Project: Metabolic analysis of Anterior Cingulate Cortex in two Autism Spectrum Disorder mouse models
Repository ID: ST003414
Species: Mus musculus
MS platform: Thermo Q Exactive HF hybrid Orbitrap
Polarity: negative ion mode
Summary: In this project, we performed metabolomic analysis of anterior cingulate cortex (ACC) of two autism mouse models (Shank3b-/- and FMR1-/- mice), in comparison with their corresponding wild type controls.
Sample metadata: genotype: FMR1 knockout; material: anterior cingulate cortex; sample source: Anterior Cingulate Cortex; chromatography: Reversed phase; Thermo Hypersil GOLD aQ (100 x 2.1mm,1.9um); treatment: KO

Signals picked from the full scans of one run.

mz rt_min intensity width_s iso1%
100.9340 7.39 7.0e5 12 -
116.9527 7.39 1.6e5 3 -
135.0457 7.39 2.3e5 7 11
236.0401 7.40 2.1e5 2 -
115.9432 7.40 1.6e5 11 -
116.9319 7.41 1.8e5 1 -
115.9235 7.42 1.7e5 2 -
116.9055 7.43 1.8e5 9 -
115.8981 7.43 1.6e5 5 -
100.9340 7.44 6.4e5 4 -
235.0417 7.44 1.3e5 4 -
115.8997 7.46 1.3e5 2 -
234.9145 7.46 1.0e5 4 -
235.9059 7.47 1.7e5 3 -
235.0385 7.47 1.1e5 4 -
236.0365 7.47 1.7e5 5 -
116.9219 7.47 1.2e6 1 -
234.9895 7.48 1.0e5 9 -
455.0988 7.51 1.2e5 5 25
500.2051 7.51 1.1e5 4 21
235.9094 7.52 2.0e5 5 -
234.9114 7.52 1.2e5 5 -
236.0428 7.56 1.8e5 3 -
235.9059 7.58 1.8e5 7 25
116.9056 7.58 1.7e5 3 -
100.9263 7.59 4.1e5 181 8
235.0401 7.60 1.3e5 6 -
116.9521 7.61 1.6e5 3 -
115.9440 7.62 1.7e5 3 -
202.1090 7.65 3.8e5 4 12
862.2809 7.65 1.5e5 6 70
236.0425 7.65 1.8e5 5 -
183.0053 7.66 1.0e5 5 -
236.0356 7.66 1.0e5 2 -
116.9310 7.69 2.0e5 6 11
115.9232 7.70 2.0e5 3 -
236.0387 7.71 2.1e5 4 -
235.0423 7.71 1.3e5 5 -
234.9819 7.72 1.5e5 5 -
101.0612 7.75 6.1e5 11 -
112.0521 7.75 5.9e5 111 -
115.8981 7.75 1.7e5 7 -
116.9056 7.75 1.6e5 5 -
116.9324 7.75 1.5e5 6 -
234.9105 7.75 1.2e5 9 -
235.9124 7.76 1.6e5 4 -
1184.0360 7.76 1.5e5 4 82
116.9512 7.77 1.7e5 6 -
236.0397 7.79 2.1e5 13 -
235.9054 7.80 1.4e5 4 -
121.0300 7.81 1.1e6 2 -
160.9392 7.82 1.9e5 13 -
236.0433 7.82 1.4e5 3 -
116.9219 7.83 1.2e6 1 -
236.0361 7.83 1.5e5 3 -
100.9340 7.86 7.4e5 24 -
116.9069 7.86 1.5e5 4 -
235.0389 7.88 1.3e5 2 -
100.9340 7.90 8.0e5 6 -
236.0430 7.90 1.4e5 1 -
115.8993 7.90 1.8e5 2 -
254.0532 7.90 1.0e5 4 -
160.9392 7.91 1.8e5 7 -
234.9143 7.93 1.1e5 3 -
235.9125 7.93 1.5e5 4 -
599.2882 7.93 2.8e5 4 55
234.9085 7.94 1.1e5 6 -
236.0435 7.94 1.4e5 1 -
115.8979 7.95 1.8e5 3 -
115.9445 7.98 1.7e5 2 -
116.9526 7.98 1.5e5 2 -
116.9071 7.98 1.3e5 2 -
234.9144 7.98 1.0e5 2 -
200.1297 7.99 1.5e5 4 -
234.9892 8.00 1.0e5 13 -
235.9094 8.01 2.0e5 2 -
115.8991 8.01 1.8e5 3 -
116.9328 8.03 1.2e5 7 -
236.0934 8.06 4.2e5 4 13
234.9110 8.07 1.3e5 14 -
115.8981 8.07 1.9e5 8 -
116.9057 8.07 1.7e5 16 -
115.9234 8.09 2.2e5 1 -
116.9315 8.09 1.9e5 2 -
134.0478 8.11 1.1e5 7 -
236.0428 8.13 1.9e5 4 -
115.9446 8.13 1.8e5 3 -
116.9527 8.13 1.5e5 3 -
145.0876 8.14 1.2e5 9 -
235.9078 8.15 2.1e5 25 -
115.9233 8.15 2.1e5 3 -
115.8984 8.15 2.0e5 7 -
116.9311 8.15 1.7e5 3 -
168.1035 8.16 1.2e5 4 -
115.0769 8.17 5.4e5 4 -
115.0769 8.20 5.6e5 5 7
115.9163 8.21 1.0e5 9 -
255.0895 8.24 3.2e5 5 16
375.1319 8.24 2.3e5 4 20
115.8997 8.24 1.5e5 2 -
235.9122 8.24 1.5e5 4 -
116.9072 8.24 1.2e5 2 -
115.9230 8.25 2.3e5 4 -
236.0380 8.25 2.1e5 6 -
115.9431 8.25 2.0e5 6 -
116.9309 8.25 2.0e5 4 -
116.9512 8.25 1.7e5 6 -
115.9165 8.25 1.1e5 9 -
115.8982 8.26 2.2e5 7 -
116.9057 8.26 1.8e5 6 13
564.2851 8.27 5.4e5 4 55
710.4662 8.28 1.3e5 5 -
1244.0715 8.29 5.7e5 4 123
1244.8231 8.29 4.7e5 4 -
710.7527 8.29 1.7e5 4 -
1258.8021 8.29 1.3e5 4 -
1244.3219 8.30 7.1e5 5 30
1243.8209 8.30 2.5e5 4 -
1258.3011 8.30 1.9e5 4 35
237.9782 8.30 1.4e5 81 -
995.4561 8.30 1.4e5 4 -
829.2128 8.30 1.3e5 4 62
995.6578 8.30 1.1e5 3 -
710.6096 8.30 2.0e5 4 -
995.2557 8.30 1.1e5 4 -
710.8960 8.31 1.3e5 4 -
235.0387 8.31 1.2e5 4 -
151.0405 8.32 1.0e5 15 -
160.9392 8.32 2.0e5 23 -
235.9862 8.32 1.2e5 5 -
235.9108 8.33 2.0e5 6 -
460.1773 8.34 1.5e5 9 -
115.9166 8.36 1.0e5 8 -
115.9442 8.36 2.2e5 6 -
236.0412 8.36 2.0e5 7 -
116.9517 8.36 1.7e5 3 -
235.0426 8.36 1.2e5 4 -
116.9311 8.37 2.0e5 1 -
236.0365 8.37 1.6e5 3 -
235.9869 8.37 1.3e5 13 -
115.9160 8.41 1.1e5 2 -
235.9090 8.41 1.9e5 8 -
115.9429 8.43 2.0e5 2 -
160.9392 8.44 2.0e5 15 -
115.8984 8.46 2.2e5 3 -
116.9058 8.46 1.7e5 4 -
234.9117 8.46 1.2e5 21 -
235.0384 8.47 1.4e5 4 -
115.9233 8.49 2.3e5 2 -
116.9311 8.49 1.9e5 2 -
115.8996 8.50 1.9e5 2 -
116.9071 8.50 1.5e5 2 -
116.9523 8.51 1.7e5 6 -
115.9163 8.51 1.2e5 4 -
235.9053 8.52 1.3e5 3 -
115.9163 8.54 1.1e5 7 -
115.8981 8.57 2.1e5 9 -
235.9088 8.57 1.9e5 5 -
236.0425 8.58 1.8e5 2 -
115.9230 8.59 1.9e5 2 -
235.9880 8.60 1.4e5 16 -
173.1188 8.62 2.3e5 5 -
115.9239 8.63 2.3e5 1 -
1245.8568 8.64 2.1e5 2 -
235.0399 8.64 1.3e5 12 -
1245.6060 8.64 1.7e5 3 83
1245.3560 8.65 1.4e5 4 -
115.9432 8.66 2.3e5 4 -
792.6808 8.67 1.3e5 5 27
215.1294 8.68 3.0e5 5 -
235.9883 8.68 1.3e5 14 -
235.9117 8.68 1.7e5 3 -
115.8994 8.68 2.2e5 3 -
234.9113 8.68 1.1e5 17 -
100.9340 8.70 1.0e6 51 -
160.9392 8.70 2.1e5 9 -
116.9309 8.70 1.6e5 3 -
115.9446 8.71 2.0e5 5 -
115.9231 8.71 2.1e5 3 -
225.0083 8.71 1.3e5 4 -
235.9062 8.72 1.7e5 5 -
235.9122 8.74 1.3e5 2 -
792.3526 8.75 1.9e5 5 -
955.1397 8.76 1.7e5 6 16
792.6855 8.76 1.3e5 5 -
792.0187 8.76 1.3e5 5 -
954.4713 8.77 1.2e5 4 153
955.4744 8.77 1.0e5 5 -
115.9162 8.78 1.2e5 12 -
458.1618 8.80 1.9e5 5 -
235.0416 8.84 1.5e5 3 -
116.9070 8.85 1.4e5 2 -
115.9163 8.86 1.3e5 5 -
115.9430 8.87 2.3e5 3 -
236.0378 8.87 1.8e5 3 -
235.0389 8.89 1.4e5 7 -
115.9230 8.91 2.5e5 9 -
235.9632 8.91 1.2e5 3 -
1254.0992 8.92 3.2e5 5 -
708.0655 8.92 2.2e5 4 -
707.7793 8.92 1.3e5 5 -
264.9097 8.92 1.0e5 157 -
1245.3642 8.92 1.1e5 6 -
115.8981 8.93 2.7e5 10 12
115.8995 8.93 2.5e5 4 -
826.0779 8.93 2.0e5 5 -
236.0426 8.93 1.7e5 4 -
708.2090 8.93 1.4e5 4 -
991.4941 8.94 4.9e5 5 -
1253.8490 8.94 4.1e5 4 29
991.6946 8.94 3.8e5 5 -
991.2935 8.94 3.3e5 4 46
1254.3502 8.94 3.0e5 4 -
1253.5988 8.94 2.9e5 5 68
707.9226 8.94 2.0e5 4 -
825.9108 8.94 1.9e5 6 95
991.0928 8.94 1.8e5 3 -
288.2188 8.94 1.6e5 5 -
137.7373 8.94 1.4e5 5 -
137.7651 8.94 1.4e5 5 -
137.7094 8.94 1.0e5 5 -
992.0952 8.94 2.8e5 4 -
383.9416 8.94 1.7e5 308 -
1253.3490 8.94 1.6e5 4 -
1244.8611 8.94 1.3e5 5 44
991.8947 8.95 4.7e5 4 -
325.0237 8.95 2.3e5 4 -
326.0212 8.95 3.0e5 5 -
384.9392 8.96 1.6e5 304 -
826.4119 8.96 1.5e5 6 -
115.9428 8.97 2.4e5 3 13
116.9509 8.97 1.8e5 4 -
235.0416 8.97 1.6e5 3 -
235.9057 8.97 1.2e5 2 -
160.9734 8.97 1.1e5 16 -
273.1286 8.97 1.7e5 4 -
185.1188 8.99 1.9e5 6 -
235.9120 9.00 1.3e5 4 -
115.9426 9.02 1.9e5 3 -
236.0367 9.02 1.4e5 3 -
235.9632 9.02 1.2e5 6 -
115.9161 9.02 1.1e5 7 -
1185.3504 9.03 5.7e5 5 121
1185.6011 9.03 6.8e5 5 74
1185.0998 9.04 2.7e5 5 -
235.9088 9.04 1.7e5 6 -
1153.8363 9.04 1.2e5 4 -
236.0426 9.05 1.4e5 3 -
115.8991 9.06 2.4e5 3 -
116.9065 9.06 1.6e5 2 -
1153.5866 9.06 2.5e5 8 -
235.0396 9.08 1.4e5 3 -
115.9162 9.08 1.1e5 3 -
1152.9173 9.09 1.1e5 6 146
115.9435 9.09 2.5e5 7 -
116.9516 9.09 1.8e5 7 -
115.9164 9.10 1.2e5 4 -
138.0202 9.11 6.0e5 6 -
235.9119 9.11 1.4e5 4 -
1153.9171 9.11 1.1e5 8 -
214.1455 9.14 4.1e5 4 12
462.1931 9.14 1.6e5 6 -
1334.8612 9.14 1.4e5 4 -
1335.1123 9.14 1.4e5 3 -
1335.3632 9.15 1.0e5 4 -
235.9060 9.15 1.3e5 2 -
160.9392 9.16 2.0e5 14 -
887.7346 9.16 1.4e5 4 146
234.9819 9.16 1.1e5 5 -
236.0425 9.17 1.6e5 3 -
116.9058 9.18 1.7e5 5 -
115.8982 9.18 2.4e5 5 -
236.0366 9.20 1.4e5 3 -
115.9163 9.20 1.3e5 17 -
115.9438 9.21 2.4e5 1 -
116.9520 9.21 1.6e5 1 -
115.8997 9.22 2.0e5 6 -
116.9072 9.22 1.4e5 6 -
235.9120 9.22 1.4e5 6 -
434.1615 9.24 1.2e5 5 25
235.9880 9.24 1.1e5 13 -
236.0390 9.24 1.7e5 11 -
858.7244 9.24 1.0e5 3 160
235.9088 9.25 1.7e5 2 -
234.9118 9.25 1.0e5 9 -
115.9234 9.27 2.7e5 1 -
116.9320 9.27 1.9e5 3 -
235.9093 9.31 1.6e5 5 -
977.9992 9.31 1.8e5 5 102
987.8291 9.31 1.7e5 5 -
651.6635 9.31 1.2e5 4 85
987.4951 9.32 2.3e5 5 -
236.0359 9.32 1.0e5 3 -
987.1607 9.32 3.2e5 5 -
363.1064 9.32 1.0e5 4 -
986.8261 9.34 2.4e5 5 -
1182.5995 9.35 2.1e5 5 50
144.0460 9.35 4.1e5 6 -
1182.8498 9.36 3.0e5 4 -
1183.1002 9.36 2.7e5 4 -
160.9392 9.36 2.0e5 10 -
949.1458 9.36 1.1e5 3 97
115.9443 9.37 2.3e5 7 -
116.9523 9.37 1.5e5 1 -
1183.3509 9.37 1.9e5 4 -
115.9428 9.38 2.2e5 2 15
115.9169 9.38 1.2e5 8 -
235.9073 9.39 1.5e5 2 -
235.9883 9.39 1.1e5 2 -
115.9232 9.40 2.6e5 4 -
116.9311 9.40 1.7e5 4 -
236.0409 9.42 1.7e5 3 -
159.1032 9.42 1.5e5 6 -
1232.6278 9.43 3.0e5 5 -
115.9163 9.43 1.0e5 4 -
1232.8788 9.44 4.6e5 4 26
1233.1292 9.44 4.2e5 5 16
1233.3797 9.44 3.0e5 4 9
1232.3776 9.44 1.8e5 4 -
1233.6304 9.45 1.7e5 5 -
115.8988 9.45 2.4e5 5 -
115.9251 9.45 1.7e5 8 -
235.9090 9.45 1.6e5 14 -
116.9327 9.45 1.2e5 3 -
234.9116 9.45 1.0e5 14 -
236.0430 9.46 1.3e5 4 -
115.9441 9.47 2.3e5 1 -
116.9516 9.47 1.5e5 6 -
115.9163 9.50 1.1e5 3 -
115.9427 9.51 2.2e5 4 13
115.9172 9.53 1.0e5 3 -
885.5852 9.55 1.0e5 2 -
115.8984 9.55 2.5e5 4 -
115.9164 9.55 1.1e5 7 -
115.9230 9.57 2.5e5 4 -
116.9309 9.57 1.6e5 4 -
235.9880 9.57 1.1e5 8 -
820.0599 9.58 1.4e5 2 -
851.3684 9.58 1.1e5 2 -
115.8996 9.59 2.1e5 4 -
819.7996 9.59 1.1e5 3 -
922.4407 9.59 1.8e5 3 -
885.6254 9.59 1.7e5 7 -
116.9071 9.59 1.5e5 4 -
820.0233 9.59 1.8e5 4 -
236.0367 9.59 1.3e5 4 -
885.4639 9.60 1.5e5 6 -
820.1709 9.60 1.4e5 2 -
820.1326 9.60 1.2e5 2 -
922.6503 9.60 2.2e5 2 -
851.6393 9.60 1.4e5 3 -
1133.5505 9.60 1.1e5 6 -
885.5843 9.61 3.2e5 3 -
790.6295 9.61 1.5e5 3 -
962.5930 9.62 2.3e5 2 -
1134.0522 9.62 2.3e5 6 -
851.5624 9.62 1.6e5 6 -
922.4015 9.62 1.4e5 5 -
851.4471 9.62 1.3e5 7 -
885.3862 9.62 1.2e5 3 -
851.3302 9.62 1.9e5 2 -
1134.3023 9.62 1.8e5 5 -
819.9481 9.62 1.7e5 2 -
819.7615 9.62 1.5e5 5 -
885.5450 9.62 1.5e5 10 -
737.7199 9.62 1.2e5 2 -
885.8259 9.62 1.0e5 5 -
1006.4369 9.63 1.7e5 1 -
885.7859 9.63 1.2e5 6 -
1133.8020 9.63 1.7e5 5 -
851.6017 9.63 1.7e5 3 -
115.9162 9.63 1.5e5 3 -
885.7456 9.63 1.4e5 5 -
1134.5521 9.63 1.4e5 3 -
737.9544 9.63 1.4e5 3 -
885.6669 9.64 2.2e5 2 -
236.0407 9.64 1.5e5 4 -
922.3602 9.64 1.5e5 2 -
851.6772 9.64 1.3e5 3 -
1006.5752 9.64 1.1e5 4 -
763.3660 9.65 9.9e4 2 -
819.9116 9.65 2.0e5 4 -
819.8752 9.65 1.7e5 6 -
115.9230 9.66 2.8e5 3 -
962.7242 9.66 2.0e5 2 -
116.9310 9.66 1.9e5 3 -
922.6487 9.66 1.1e5 3 -
115.8980 9.66 2.9e5 3 -
851.5253 9.66 2.2e5 8 -
116.9055 9.66 1.9e5 3 -
235.9077 9.66 1.5e5 2 -
225.0083 9.66 1.4e5 4 -
460.1774 9.66 1.4e5 4 -
885.4237 9.66 1.2e5 4 -
160.9392 9.67 2.4e5 8 -
819.9870 9.67 1.5e5 8 -
962.6803 9.67 1.3e5 1 -
819.9477 9.68 2.0e5 3 -
116.9516 9.68 1.8e5 8 -
922.6083 9.68 1.8e5 4 -
